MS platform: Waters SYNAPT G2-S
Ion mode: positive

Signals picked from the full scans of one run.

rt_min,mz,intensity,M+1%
0.30,197.909,4.0e2,-
0.38,222.958,2.1e2,-
0.63,144.992,2.9e3,-
0.86,186.112,2.7e3,-
0.86,219.134,2.2e3,-
0.86,244.079,1.4e3,-
0.92,304.149,2.0e3,-
1.00,223.107,3.0e3,-
1.00,168.101,2.5e3,-
1.00,329.143,2.2e3,-
1.00,230.046,2.0e3,-
1.00,225.087,2.0e3,-
1.00,288.106,1.7e3,-
1.00,183.077,1.4e3,-
1.06,253.079,2.4e3,-
1.06,207.112,1.7e3,-
1.06,141.102,1.5e3,-
1.12,261.054,1.8e3,-
1.12,147.076,1.5e3,-
1.21,267.095,3.0e3,-
1.21,167.032,2.4e3,-
1.21,202.016,2.3e3,-
1.21,177.066,2.0e3,-
1.21,347.155,1.8e3,-
1.21,246.096,1.8e3,-
1.21,302.134,1.6e3,-
1.21,148.061,1.4e3,-
1.27,237.086,2.8e3,-
1.35,157.097,2.9e3,-
1.35,204.065,2.1e3,-
1.41,273.094,2.9e3,-
1.41,268.079,2.1e3,-
1.41,255.100,1.7e3,-
1.41,264.088,1.4e3,-
1.41,311.133,1.3e3,-
1.49,780.308,2.0e3,-
1.49,322.105,2.0e3,-
1.49,303.046,1.5e3,-
1.55,279.094,3.0e3,-
1.55,126.022,2.1e3,-
1.61,296.110,2.7e3,-
1.84,332.170,3.0e3,-
1.84,185.129,2.9e3,-
2.11,354.166,2.8e3,-
2.35,128.062,2.9e3,-
2.41,209.079,3.0e3,-
2.41,125.096,2.1e3,-
2.49,294.131,2.7e3,-
2.76,118.086,2.7e3,-
2.85,469.201,2.0e3,-
2.91,323.146,2.6e3,-
2.91,335.146,2.5e3,-
2.91,381.187,1.5e3,-
2.99,453.206,2.1e3,-
3.05,342.136,2.4e3,-
3.05,365.192,1.8e3,-
3.12,281.147,3.0e3,-
3.12,343.170,2.7e3,-
3.12,337.118,2.2e3,-
3.20,341.137,2.9e3,-
3.20,175.075,1.6e3,-
3.26,268.153,1.8e3,-
3.26,261.109,1.5e3,-
3.34,351.178,2.2e3,-
3.34,413.250,1.4e3,-
3.40,441.207,3.1e3,-
3.49,830.180,1.6e3,-
3.55,236.167,1.8e3,-
3.61,357.133,2.1e3,-
3.61,751.940,2.0e3,-
3.61,271.097,1.8e3,-
3.61,263.163,9.8e2,-
3.69,259.096,3.0e3,-
3.69,374.253,2.3e3,-
3.69,291.156,1.1e3,-
3.75,399.161,3.1e3,-
3.75,235.094,2.8e3,-
3.75,283.151,2.4e3,-
3.75,236.135,2.0e3,-
3.75,229.141,2.0e3,-
3.75,373.181,1.9e3,-
3.75,171.117,1.4e3,-
3.83,181.122,2.6e3,-
3.83,165.128,1.7e3,-
3.83,293.172,1.5e3,-
3.83,262.140,1.3e3,-
3.89,289.105,2.0e3,-
3.89,221.153,1.8e3,-
3.89,123.081,1.5e3,-
3.98,205.085,1.8e3,-
3.98,411.232,1.6e3,-
3.98,217.104,1.6e3,-
3.98,398.250,1.4e3,-
3.98,365.104,1.4e3,-
4.04,441.116,2.6e3,-
4.10,305.136,2.7e3,-
4.10,161.132,1.5e3,-
4.10,395.239,1.0e3,-
4.18,252.121,2.7e3,-
4.18,359.148,2.1e3,-
4.18,453.170,1.2e3,-
4.18,351.139,1.2e3,-
4.24,245.116,3.1e3,-
4.24,219.100,2.9e3,-
4.24,279.092,2.0e3,-
4.24,107.049,1.9e3,-
4.24,203.143,1.6e3,-
4.24,145.065,9.0e2,-
4.32,382.994,3.0e3,-
4.32,371.202,2.5e3,-
4.32,307.154,2.0e3,-
4.32,209.153,1.7e3,-
4.32,339.051,1.5e3,-
4.32,349.162,8.3e2,-
4.38,299.021,1.5e3,-
4.38,120.081,1.5e3,-
4.38,439.192,1.0e3,-
4.46,363.177,1.7e3,-
4.46,261.147,1.5e3,-
4.46,222.111,1.2e3,-
4.46,317.135,8.0e2,-
4.52,413.264,2.6e3,-
4.52,199.021,2.6e3,-
4.52,357.152,1.4e3,-
4.52,171.149,1.1e3,-
4.58,417.152,2.2e3,-
4.58,371.131,1.2e3,-
4.66,250.144,3.0e3,-
4.66,413.176,1.6e3,-
4.66,141.983,7.2e2,-
4.72,224.127,2.7e3,-
4.72,383.203,1.6e3,-
4.72,203.105,1.5e3,-
4.81,289.141,2.4e3,-
4.87,423.134,1.6e3,-
4.87,109.065,1.3e3,-
4.87,367.173,1.3e3,-
4.87,408.127,1.1e3,-
4.87,399.190,6.8e2,-
4.95,109.101,3.0e3,-
4.95,279.156,2.7e3,-
4.95,287.125,2.3e3,-
4.95,429.148,1.5e3,-
4.95,129.070,8.0e2,-
4.95,185.132,7.6e2,-
5.01,159.956,9.0e2,-
5.01,211.132,8.0e2,-
5.01,209.939,6.7e2,-
5.07,139.988,1.6e3,-
5.07,115.965,1.3e3,-
5.07,112.956,7.5e2,-
5.15,137.987,2.7e3,-
5.15,190.933,1.2e3,-
5.15,301.141,7.8e2,-
5.21,194.117,2.0e3,-
5.21,263.163,1.3e3,-
5.21,100.957,9.3e2,-
5.29,269.135,2.4e3,-
5.29,349.123,1.6e3,-
5.35,140.068,1.8e3,-
5.35,195.912,1.6e3,-
6.20,813.700,2.6e3,-
6.28,847.235,2.3e3,-
6.43,145.101,2.8e3,-
6.49,107.085,2.4e3,-
6.49,109.101,2.1e3,-
6.49,149.096,1.9e3,-
6.49,397.254,1.8e3,-
6.55,235.132,3.0e3,-
6.55,319.150,2.9e3,-
6.55,297.167,2.8e3,-
6.55,345.168,2.6e3,-
6.55,403.170,2.6e3,-
6.55,147.116,2.5e3,-
6.55,825.434,1.9e3,-
6.55,165.127,1.6e3,-
6.55,203.142,1.6e3,-
6.64,123.116,2.0e3,-
6.64,363.176,2.0e3,-
6.64,187.148,2.0e3,-
6.64,247.168,1.8e3,-
6.64,128.062,1.6e3,-
6.70,291.155,2.5e3,-
6.70,293.171,2.1e3,-
6.70,389.191,1.9e3,-
6.70,245.115,1.8e3,-
6.78,303.156,2.3e3,-
6.78,119.086,2.0e3,-
6.78,113.964,1.9e3,-
6.84,189.127,1.5e3,-
6.93,381.259,2.7e3,-
6.93,118.065,2.3e3,-
6.99,373.197,2.8e3,-
6.99,393.222,2.0e3,-
7.05,265.178,2.5e3,-
7.05,417.186,1.5e3,-
7.13,387.175,2.2e3,-
7.13,359.183,1.5e3,-
7.19,175.148,2.8e3,-
7.19,350.229,2.8e3,-
7.19,252.159,1.9e3,-
7.28,331.187,2.6e3,-
7.28,291.194,2.0e3,-
7.28,181.086,2.0e3,-
7.28,847.379,1.5e3,-
7.28,279.091,1.3e3,-
7.34,375.177,2.4e3,-
7.34,377.227,2.2e3,-
7.34,118.086,2.2e3,-
7.34,201.164,1.6e3,-
7.34,189.163,1.4e3,-
7.34,277.177,1.1e3,-
7.42,281.174,2.9e3,-
7.42,203.180,2.4e3,-
7.42,177.163,1.4e3,-
7.42,187.148,1.1e3,-
7.48,149.023,6.6e2,-
7.54,343.189,1.3e3,-
7.54,579.287,7.2e2,-
7.62,317.172,1.7e3,-
7.62,220.141,1.4e3,-
7.62,366.133,1.2e3,-
7.62,267.121,9.9e2,-
7.62,399.211,7.9e2,-
7.68,235.166,2.7e3,-
7.68,345.204,1.4e3,-
7.68,389.191,9.1e2,-
7.68,361.234,9.0e2,-
7.68,123.055,7.1e2,-
7.77,247.168,1.5e3,-
7.77,289.178,9.3e2,-
7.77,293.171,8.4e2,-
7.83,319.188,1.9e3,-
7.91,336.221,2.3e3,-
7.91,259.165,1.3e3,-
7.91,401.191,8.9e2,-
7.91,770.918,5.9e2,-
7.91,143.981,5.1e2,-
7.97,191.143,2.6e3,-
7.97,215.889,5.7e2,-
8.03,359.217,1.6e3,-
8.03,292.224,1.0e3,-
8.11,381.259,1.6e3,-
8.17,436.343,2.7e3,-
8.17,249.183,2.3e3,-
8.17,124.964,2.2e3,-
8.17,273.108,1.9e3,-
8.17,332.330,1.3e3,-
8.17,357.144,1.2e3,-
8.17,369.165,1.2e3,-
8.17,117.959,1.2e3,-
8.17,297.144,8.2e2,-
8.17,289.174,7.4e2,-
8.17,143.959,7.2e2,-
8.25,315.191,2.7e3,-
8.25,375.213,2.3e3,-
8.25,349.203,5.2e2,-
8.25,305.208,4.8e2,-
8.31,329.206,2.3e3,-
8.31,742.955,1.4e3,-
8.31,291.192,1.3e3,-
8.31,815.378,1.1e3,-
8.31,771.421,5.7e2,-
8.31,321.204,5.4e2,-
8.39,115.964,2.8e3,-
8.39,141.983,2.7e3,-
8.39,245.226,2.3e3,-
8.39,287.197,1.9e3,-
8.39,235.131,8.1e2,-
8.39,123.117,6.3e2,-
8.39,243.883,6.0e2,-
8.45,235.168,2.8e3,-
8.45,140.991,5.5e2,-
8.45,213.145,4.9e2,-
8.45,175.148,4.7e2,-
8.45,243.134,4.5e2,-
8.45,177.127,4.5e2,-
8.51,339.190,2.3e3,-
8.51,171.149,1.0e3,-
8.51,161.132,8.6e2,-
8.51,461.256,6.7e2,-
8.51,555.289,6.5e2,-
8.51,351.252,6.2e2,-
8.51,743.963,6.0e2,120
8.51,185.132,5.6e2,-
8.51,131.086,5.4e2,-
8.51,174.090,5.4e2,-
8.51,132.055,5.2e2,-
8.51,107.085,4.7e2,-
8.59,165.991,9.7e2,-
8.59,475.194,8.8e2,-
8.59,327.191,7.3e2,-
8.59,797.412,5.9e2,-
8.65,371.182,2.9e3,-
8.65,219.173,2.2e3,-
8.65,313.180,1.5e3,-
8.65,743.460,1.3e3,53
8.65,289.215,9.5e2,-
8.65,735.387,9.4e2,-
8.73,320.255,2.2e3,-
8.73,423.323,2.1e3,34
8.73,817.339,1.7e3,59
8.73,381.080,6.0e2,-
8.73,341.304,5.3e2,-
8.73,279.193,5.0e2,-
8.79,834.395,2.2e3,-
8.79,343.222,1.8e3,-
8.79,163.148,1.5e3,-
8.79,321.182,1.5e3,-
8.79,147.117,1.3e3,-
8.79,849.356,1.1e3,-
8.79,796.409,8.0e2,-
8.79,816.377,7.4e2,-
8.79,771.921,6.3e2,-
8.79,203.179,5.3e2,-
8.87,742.960,1.4e3,-
8.87,437.339,8.2e2,-
8.87,156.042,7.9e2,-
8.87,595.282,7.9e2,-
8.87,421.232,7.6e2,-
8.87,102.954,7.5e2,-
8.87,345.239,6.0e2,-
8.87,201.163,3.9e2,-
8.93,327.195,2.5e3,-
8.93,291.229,2.1e3,-
8.93,327.249,2.0e3,-
8.93,251.127,1.7e3,-
8.93,455.347,1.4e3,-
8.93,293.136,1.1e3,-
8.93,849.366,9.4e2,-
8.93,100.510,8.3e2,-
8.93,109.101,7.4e2,-
8.93,839.385,6.9e2,-
8.93,520.184,6.8e2,-
8.93,461.195,6.7e2,-
8.93,831.368,6.3e2,-
8.93,735.399,5.9e2,-
8.93,552.427,5.2e2,-
8.93,329.186,4.6e2,-
8.99,445.222,1.9e3,-
8.99,323.196,1.8e3,-
8.99,675.333,1.1e3,-
8.99,126.960,1.1e3,-
8.99,195.065,6.9e2,-
8.99,835.400,6.4e2,-
8.99,194.120,5.8e2,-
8.99,289.125,5.3e2,-
8.99,812.535,5.2e2,-
8.99,399.247,5.2e2,-
8.99,519.332,5.1e2,-
8.99,133.975,3.5e2,-
9.07,812.446,2.6e3,51
9.07,311.217,2.6e3,-
9.07,341.172,2.3e3,-
9.07,315.229,1.8e3,-
9.07,833.400,1.3e3,-
9.07,499.152,8.9e2,-
9.07,707.487,7.6e2,-
9.07,349.234,6.4e2,-
9.07,802.357,4.9e2,-
9.13,305.244,1.7e3,-
9.13,239.090,1.5e3,-
9.13,245.225,8.6e2,-
9.13,307.224,8.0e2,-
9.13,177.055,5.9e2,-
9.13,140.994,5.2e2,-
9.13,319.189,5.1e2,-
9.21,622.468,2.7e3,38
9.21,812.437,2.5e3,53
9.21,279.231,1.9e3,-
9.21,531.384,1.1e3,-
9.21,144.982,1.0e3,-
9.21,840.388,5.5e2,-
9.27,507.268,1.6e3,-
9.27,839.373,1.4e3,-
9.27,289.154,6.1e2,-
9.27,247.168,4.2e2,-
9.35,664.515,3.1e3,41
9.35,133.063,2.5e3,-
9.35,319.260,1.1e3,-
9.35,351.254,9.3e2,-
9.35,267.134,6.0e2,-
9.41,427.244,3.1e3,-
9.41,373.233,2.1e3,-
9.41,379.126,2.0e3,-
9.41,371.254,1.7e3,-
9.41,185.115,1.7e3,-
9.41,383.274,1.3e3,-
9.41,339.249,1.2e3,-
9.41,691.491,1.2e3,-
9.41,364.157,1.2e3,-
9.41,689.207,8.7e2,-
9.41,395.238,7.4e2,-
9.41,184.890,6.4e2,-
9.41,792.584,5.9e2,-
9.41,153.102,5.8e2,-
9.47,236.167,2.5e3,-
9.47,325.211,1.9e3,-
9.47,166.084,1.6e3,-
9.47,527.157,1.3e3,-
